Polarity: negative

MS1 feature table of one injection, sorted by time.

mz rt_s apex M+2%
470.155 326 7.7e0 -
401.128 326 3.5e0 -
693.094 327 1.8e1 -
367.105 327 1.0e1 -
101.940 327 5.1e0 -
123.902 327 4.7e0 -
190.930 327 8.2e0 -
118.991 328 1.2e1 -
127.867 328 9.1e0 -
114.937 328 5.1e0 -
579.345 330 9.1e0 -
117.928 330 8.1e0 -
501.146 331 1.5e1 -
133.016 332 1.2e1 -
125.871 332 8.6e0 -
187.100 332 1.6e1 -
757.235 333 3.6e1 -
134.987 333 1.5e1 -
173.874 333 1.1e1 -
816.244 333 3.0e0 -
103.922 334 1.1e1 -
447.057 334 3.3e0 -
679.147 334 7.1e0 -
102.948 335 2.0e1 -
830.222 335 3.0e0 -
758.250 336 1.7e1 -
144.923 336 7.1e0 -
537.317 336 6.1e0 -
579.329 337 6.1e0 -
137.007 338 3.4e1 -
103.919 338 1.2e1 -
112.986 338 7.1e0 -
730.059 338 6.0e0 -
757.252 338 1.8e1 -
134.990 338 9.1e0 -
901.285 338 5.1e0 -
123.904 339 7.1e0 -
134.987 340 2.0e1 -
592.190 340 1.3e1 -
519.314 340 1.1e1 -
146.937 341 1.6e1 -
226.119 341 1.4e1 -
174.874 341 7.1e0 -
575.143 342 1.8e1 -
103.920 343 1.1e1 -
492.111 343 2.3e1 -
619.264 343 1.8e1 -
112.982 343 9.1e0 -
190.933 343 6.1e0 -
183.021 344 1.6e1 -
777.325 344 1.2e1 -
690.091 344 1.7e1 -
611.135 344 1.0e1 -
102.949 345 2.6e1 -
554.103 345 1.9e1 -
726.078 345 1.4e1 -
101.940 345 8.5e0 -
367.111 346 3.1e1 -
808.318 346 2.1e1 -
523.351 346 1.5e1 -
692.115 346 1.3e1 -
648.288 346 7.1e0 -
329.120 346 6.9e0 -
807.298 346 2.4e1 -
631.238 346 1.0e1 -
127.873 346 9.1e0 -
113.029 346 4.1e0 -
577.153 347 2.0e1 -
225.120 347 1.4e1 -
206.968 347 1.2e1 -
115.920 347 2.2e1 -
218.868 347 6.8e0 -
1049.312 348 3.0e0 -
117.928 349 1.5e1 -
758.224 349 8.1e0 -
206.975 349 1.6e1 -
125.879 350 1.3e1 -
537.324 350 8.1e0 -
145.933 351 9.1e0 -
579.324 351 7.5e0 -
464.105 352 2.4e1 -
114.941 352 5.1e0 -
100.932 353 1.2e1 -
451.211 354 1.2e1 -
127.866 354 7.1e0 -
134.898 354 5.1e0 -
103.920 354 1.0e1 -
522.323 355 9.1e0 -
677.135 355 1.8e1 -
543.168 355 7.1e0 -
427.162 356 2.0e1 -
206.969 356 1.7e1 -
572.243 357 7.1e0 -
190.875 357 4.1e0 -
162.846 357 4.1e0 -
145.932 357 8.7e0 -
162.984 358 1.1e1 -
178.978 358 9.8e0 -
634.221 358 9.1e0 -
788.248 358 7.4e0 -
